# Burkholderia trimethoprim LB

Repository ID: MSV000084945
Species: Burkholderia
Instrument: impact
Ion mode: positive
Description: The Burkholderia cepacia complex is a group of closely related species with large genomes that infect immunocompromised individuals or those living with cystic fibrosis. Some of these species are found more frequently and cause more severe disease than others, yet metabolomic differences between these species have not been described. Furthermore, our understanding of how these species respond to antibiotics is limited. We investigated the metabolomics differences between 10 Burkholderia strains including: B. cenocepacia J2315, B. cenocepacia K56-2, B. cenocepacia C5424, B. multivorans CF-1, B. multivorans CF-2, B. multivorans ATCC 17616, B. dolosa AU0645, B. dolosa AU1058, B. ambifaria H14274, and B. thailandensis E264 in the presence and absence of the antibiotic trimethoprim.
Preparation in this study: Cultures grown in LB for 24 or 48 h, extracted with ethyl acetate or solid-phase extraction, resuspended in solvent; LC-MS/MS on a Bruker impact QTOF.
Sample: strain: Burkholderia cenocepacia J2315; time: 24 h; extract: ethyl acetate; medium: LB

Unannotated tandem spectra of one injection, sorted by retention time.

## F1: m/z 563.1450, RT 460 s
181.086(90);182.089(10);201.078(2);232.096(17);300.029(18);301.031(3);315.037(4);332.993(6);348.016(4);363.040(97);364.042(18);365.036(10);501.073(3);517.103(3);531.119(14);532.122(4);533.103(4);563.144(100)

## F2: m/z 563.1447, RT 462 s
181.086(98);182.089(10);201.078(3);232.097(18);233.100(2);300.029(19);301.032(3);315.036(4);332.993(6);348.017(4);363.040(100);364.043(18);365.037(10);517.104(3);531.119(13);532.122(3);533.103(4);563.144(97)

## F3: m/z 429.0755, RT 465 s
123.026(3);169.076(100);170.079(10);171.030(4);184.001(2);199.024(39);200.028(4);211.996(20);213.003(6);214.011(4);227.019(24);228.022(2);245.983(15);261.007(60);262.010(5);263.004(4);427.280(5);429.075(24)

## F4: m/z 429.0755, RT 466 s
123.026(2);169.076(100);170.080(10);171.030(3);184.001(2);199.025(41);200.029(3);211.996(22);213.003(7);214.011(5);227.019(22);228.023(3);245.983(16);261.007(61);262.010(7);263.003(4);427.281(4);429.076(24)

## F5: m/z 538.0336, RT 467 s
199.025(32);200.027(3);211.997(11);213.003(5);214.010(3);227.020(31);228.024(2);245.984(11);261.007(100);262.009(10);263.004(9);278.033(3);292.032(4);538.033(13)

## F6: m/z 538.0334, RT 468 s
171.029(2);199.024(30);200.027(4);211.996(11);213.004(4);214.011(3);227.020(26);228.023(2);245.984(9);261.007(100);262.010(10);263.003(9);278.032(4);280.031(3);292.032(6);538.033(13)

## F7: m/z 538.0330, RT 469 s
171.030(2);185.010(2);199.025(37);200.028(3);201.021(2);211.997(15);213.003(5);214.012(5);227.020(36);228.023(3);233.013(2);245.984(13);261.008(100);262.010(10);263.004(9);278.034(3);292.033(4);538.033(12)

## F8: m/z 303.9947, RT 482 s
207.988(3);208.995(2);210.003(4);213.982(5);224.020(5);226.951(2);239.959(4);241.976(47);242.981(8);243.974(5);248.139(2);253.976(3);257.000(100);258.002(11);258.995(10);271.933(4);301.980(12);303.994(10)

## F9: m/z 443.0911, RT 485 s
123.026(3);171.030(4);183.092(100);184.096(12);199.025(46);200.027(4);201.021(2);211.996(26);213.002(8);214.011(6);227.019(28);228.023(3);245.984(18);246.986(2);261.007(65);262.011(8);263.004(5);443.092(10)

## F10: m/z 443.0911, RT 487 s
123.026(3);171.030(4);183.092(100);184.002(2);184.095(11);199.025(49);200.028(5);211.996(25);213.002(8);214.012(6);227.020(30);228.023(3);229.019(2);245.984(18);261.007(68);262.010(7);263.004(5);443.091(11)

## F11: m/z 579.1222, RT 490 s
181.086(10);363.040(8);484.124(3);499.148(17);500.149(5);502.080(3);517.103(100);518.106(28);519.101(12);532.126(6);579.121(83)

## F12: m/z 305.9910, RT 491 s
177.024(2);182.007(1);210.004(4);213.981(5);218.093(2);224.020(3);226.953(3);241.976(45);242.977(8);243.973(9);248.139(7);257.000(100);258.003(20);258.996(23);259.998(3);303.995(4);304.202(8)

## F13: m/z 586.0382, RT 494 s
245.036(8);247.053(6);249.026(4);262.040(7);265.008(16);277.007(14);280.032(55);281.034(9);292.031(100);293.034(13);294.027(6);310.042(21);586.036(7)

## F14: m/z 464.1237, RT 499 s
136.062(66);137.064(4);148.062(39);171.030(2);199.025(18);204.124(100);205.128(11);211.997(10);213.004(4);227.020(13);245.984(9);261.007(23);464.126(8)

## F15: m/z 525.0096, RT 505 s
225.999(4);240.014(99);241.017(12);242.011(5);255.992(69);256.997(11);257.989(5);270.007(10);434.997(17);435.999(6);467.976(8);483.000(44);484.003(11);484.999(7);525.009(100)

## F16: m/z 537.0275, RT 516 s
240.015(100);241.018(12);242.011(7);254.031(18);264.014(5);282.025(7);310.019(4);495.018(50);496.019(12);497.012(5);537.028(21)

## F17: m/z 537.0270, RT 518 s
240.014(100);241.019(9);242.011(6);254.031(15);264.014(5);282.027(8);310.022(5);495.016(45);496.019(8);537.026(19)

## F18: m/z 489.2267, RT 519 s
105.070(100);106.073(5);111.044(4);119.049(11);121.064(5);249.113(11);261.008(4);489.226(8)

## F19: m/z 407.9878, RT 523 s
106.998(73);255.992(57);256.993(8);267.991(12);282.006(5);283.986(22);299.964(61);300.966(9);301.960(6);301.997(26);314.988(10);327.959(19);342.981(11);345.970(26);359.985(9);360.992(100);361.995(17);362.989(9)

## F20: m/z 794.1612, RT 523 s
105.070(3);106.998(51);108.001(3);108.994(4);301.997(7);359.985(5);360.993(75);361.994(14);362.990(9);407.987(31);408.991(4);409.162(100);409.985(5);410.165(18)

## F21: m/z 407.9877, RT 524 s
106.998(79);255.992(60);256.994(7);257.988(5);267.992(12);283.987(27);299.963(68);300.967(10);301.961(6);301.997(26);314.987(8);327.958(21);342.981(10);345.969(27);359.985(8);360.992(100);361.995(16);362.989(9)

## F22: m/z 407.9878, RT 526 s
106.998(74);255.992(58);256.994(5);267.992(12);282.008(4);283.987(23);299.963(63);300.967(8);301.960(8);301.997(25);314.987(10);327.959(20);342.982(11);345.970(24);359.984(7);360.992(100);361.995(16);362.989(9)

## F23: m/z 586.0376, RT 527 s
216.123(4);245.036(4);262.040(7);265.008(15);277.008(17);280.032(59);281.034(7);282.028(4);292.032(100);293.034(14);294.029(4);310.043(9);586.036(6)

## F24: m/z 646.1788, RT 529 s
123.067(8);261.096(5);264.047(9);291.145(100);292.150(16);341.017(24);356.041(32);646.176(85)

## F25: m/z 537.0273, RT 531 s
222.005(25);236.020(5);240.014(100);241.017(11);249.999(10);264.015(12);449.009(5);495.016(96);496.019(19);497.014(14);537.027(26)

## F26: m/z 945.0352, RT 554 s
189.004(3);215.019(33);216.023(3);217.015(2);285.024(2);363.989(4);379.013(55);380.016(10);381.011(5);407.008(15);408.012(3);425.018(100);426.022(17);427.016(10);455.010(5);473.021(37);474.024(8);475.019(5)

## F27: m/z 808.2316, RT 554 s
136.076(37);155.142(3);165.055(17);182.081(100);183.085(9);215.019(13);317.975(4);335.984(5);336.217(81);337.221(13);379.013(20);380.015(4);407.009(4);425.018(28);426.022(5);427.015(4);437.194(5);473.021(9)

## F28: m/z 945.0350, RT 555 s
189.005(3);215.020(36);216.023(4);217.015(2);285.025(2);363.990(4);379.013(58);380.016(10);381.011(6);407.009(17);408.012(3);425.018(100);426.022(19);427.016(10);455.012(4);473.022(36);474.024(8);475.019(5)

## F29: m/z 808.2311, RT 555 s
136.075(43);155.143(4);165.055(21);182.081(100);183.085(9);215.019(11);317.974(4);335.985(9);336.217(79);337.220(17);379.013(21);425.018(29);426.021(5);437.193(11);473.020(10)

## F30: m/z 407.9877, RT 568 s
106.998(100);208.996(6);222.004(19);255.992(41);256.994(6);267.991(7);279.991(6);281.000(12);282.007(18);299.964(26);301.997(17);313.981(21);314.987(12);327.959(8);342.983(7);359.985(54);360.992(34);361.985(9)

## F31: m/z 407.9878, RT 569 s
106.998(100);222.004(21);255.992(51);265.977(6);267.992(6);279.993(6);281.000(17);282.007(19);299.964(29);301.997(14);313.980(23);314.987(14);315.993(7);327.959(10);342.982(10);359.985(41);360.992(29);361.988(8)

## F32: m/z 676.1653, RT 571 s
242.983(1);274.956(2);289.980(100);290.982(14);291.975(14)

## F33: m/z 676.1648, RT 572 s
274.957(2);289.979(100);290.982(14);291.976(15)

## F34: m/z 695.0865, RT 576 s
118.065(10);158.059(5);175.087(43);199.024(24);211.994(7);227.019(26);261.007(100);262.010(14);263.002(11);435.087(13);695.083(38)

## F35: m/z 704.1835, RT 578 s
119.086(6);135.080(2);242.983(1);274.955(2);289.979(100);290.982(12);291.145(1);291.975(13);415.211(3)

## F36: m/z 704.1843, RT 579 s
119.085(6);135.080(1);289.979(100);290.982(12);291.144(2);291.976(13);415.211(2)

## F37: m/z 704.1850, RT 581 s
119.085(7);135.080(2);289.979(100);290.982(12);291.145(3);291.975(13);415.212(2)

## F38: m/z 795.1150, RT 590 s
229.034(2);256.975(3);261.923(2);276.948(100);277.951(11);278.943(12);291.145(3);394.954(3);410.984(5);504.976(6);795.111(28)

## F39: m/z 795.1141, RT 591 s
229.034(2);256.975(3);276.948(100);277.950(13);278.944(12);291.145(4);394.952(2);410.985(4);504.974(5);795.111(28)

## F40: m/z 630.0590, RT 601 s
199.025(23);211.996(4);227.019(25);245.984(6);261.007(100);262.010(10);263.004(9);370.060(11);630.057(10)

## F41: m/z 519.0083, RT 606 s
199.024(28);200.028(3);211.995(13);213.003(4);227.020(21);245.984(10);261.008(100);262.011(10);263.004(9);331.011(3);378.002(3);409.977(9);425.000(3);452.994(4);471.007(11)

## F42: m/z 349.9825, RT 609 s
106.998(48);108.994(3);228.970(9);236.021(6);243.992(100);244.993(11);245.988(9);286.956(3);287.964(33);288.967(4);289.961(5);301.979(10);302.987(64);303.989(10);304.985(9)

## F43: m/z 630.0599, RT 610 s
199.024(18);200.026(2);201.020(1);211.996(6);213.003(3);227.020(20);228.023(2);245.984(6);261.007(100);262.011(13);263.004(8);370.060(12);371.062(2);630.057(2)

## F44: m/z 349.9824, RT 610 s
106.998(49);108.994(3);213.945(2);228.969(9);236.020(6);243.992(100);244.995(11);245.987(8);271.934(2);287.964(46);288.966(6);289.960(6);301.980(12);302.987(70);303.989(11);304.983(9)

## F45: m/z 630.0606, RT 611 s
199.025(18);200.027(2);201.020(1);211.996(5);213.003(3);214.011(2);227.020(19);228.022(2);229.016(1);245.984(5);261.007(100);262.010(11);263.003(8);370.060(11);371.062(2);372.057(1);630.059(3)

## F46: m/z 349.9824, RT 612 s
106.998(43);108.994(2);210.005(3);228.969(10);236.019(5);240.968(2);243.992(100);244.995(10);245.988(8);271.932(3);286.956(3);287.964(41);288.966(6);289.961(5);301.980(10);302.987(57);303.990(8);304.983(6)

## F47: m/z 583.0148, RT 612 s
221.051(8);240.014(100);241.018(10);242.011(6);254.030(35);282.025(22);356.006(9);415.023(6);432.981(9);446.995(7);448.003(22);449.008(8);479.975(8);494.999(8);541.003(63);542.006(12);543.001(11);583.014(86)

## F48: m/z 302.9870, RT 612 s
222.003(3);225.981(3);228.969(13);236.019(4);240.967(3);243.992(100);244.994(10);245.987(9);253.977(5);271.935(4);272.940(4);286.956(4);287.963(28);288.966(5);302.987(70)

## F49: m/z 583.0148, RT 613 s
221.050(8);240.015(100);241.018(11);242.011(5);254.030(32);282.025(20);356.007(7);415.024(5);432.981(8);446.998(6);448.004(23);449.007(8);479.977(8);495.002(6);541.004(44);542.006(9);543.003(7);583.014(58)

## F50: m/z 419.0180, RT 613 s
307.054(8);311.032(4);325.010(12);326.017(11);327.025(7);329.042(5);339.026(28);340.030(10);356.983(4);357.990(42);358.993(6);359.988(4);373.013(100);374.015(20);375.012(8);401.008(14);419.018(48)

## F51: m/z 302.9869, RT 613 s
220.996(4);222.006(6);225.980(5);228.969(12);239.961(5);243.992(100);244.994(10);245.988(9);253.975(8);254.982(9);255.992(8);271.932(7);286.956(6);287.963(22);302.987(71)

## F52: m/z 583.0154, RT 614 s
221.050(10);240.015(100);241.018(13);242.011(6);254.030(36);282.025(20);310.003(7);415.024(7);432.980(11);446.996(9);448.004(32);449.008(10);479.977(10);494.999(9);541.004(37);542.007(7);543.001(7);583.015(67)

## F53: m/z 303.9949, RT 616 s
207.989(5);222.003(15);223.010(10);224.018(7);240.968(8);241.977(16);243.992(20);253.976(7);254.984(14);255.992(21);256.999(24);273.949(12);288.971(7);303.995(100)

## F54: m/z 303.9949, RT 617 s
207.988(5);210.002(5);211.012(6);220.996(4);222.005(10);223.011(16);224.020(8);239.961(5);240.968(7);241.976(21);243.992(12);253.977(4);254.983(8);255.992(13);257.000(28);273.949(9);288.972(6);303.995(100)

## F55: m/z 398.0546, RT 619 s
123.026(2);124.033(1);138.050(1);171.030(3);184.001(2);199.024(31);200.027(4);211.996(20);213.002(5);214.010(5);227.019(21);228.022(3);230.960(2);245.983(13);246.987(2);261.007(100);262.009(11);263.004(7)

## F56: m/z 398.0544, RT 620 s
123.026(2);124.034(2);138.049(1);171.029(4);184.001(2);199.024(29);200.027(3);201.020(2);211.996(19);213.002(6);214.011(4);227.019(19);228.022(2);230.960(2);245.983(13);261.007(100);262.010(12);263.003(7)

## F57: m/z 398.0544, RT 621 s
123.026(2);138.050(1);171.030(4);184.002(2);199.024(29);200.028(3);201.021(1);211.996(18);213.002(6);214.011(4);227.019(20);228.023(2);230.960(2);245.984(13);246.986(1);261.007(100);262.010(11);263.003(7)

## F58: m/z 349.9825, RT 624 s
106.998(37);192.048(5);210.004(4);228.967(4);243.992(100);244.994(12);245.988(9);253.977(7);254.984(6);255.992(9);268.999(5);287.964(30);288.966(4);289.959(4);301.980(15);302.987(61);303.990(11);304.983(7)

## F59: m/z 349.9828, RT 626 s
106.998(47);192.048(6);228.968(4);243.991(100);244.995(9);245.988(7);253.977(8);255.992(7);269.000(5);287.964(32);301.979(21);302.987(77);303.989(11);304.986(12)

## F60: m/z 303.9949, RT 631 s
179.993(8);181.001(8);195.989(5);207.988(12);208.996(18);210.003(8);212.973(5);223.012(6);239.961(8);240.968(34);241.976(46);242.978(7);243.974(4);255.992(30);256.999(66);258.002(11);258.996(7);303.995(100)
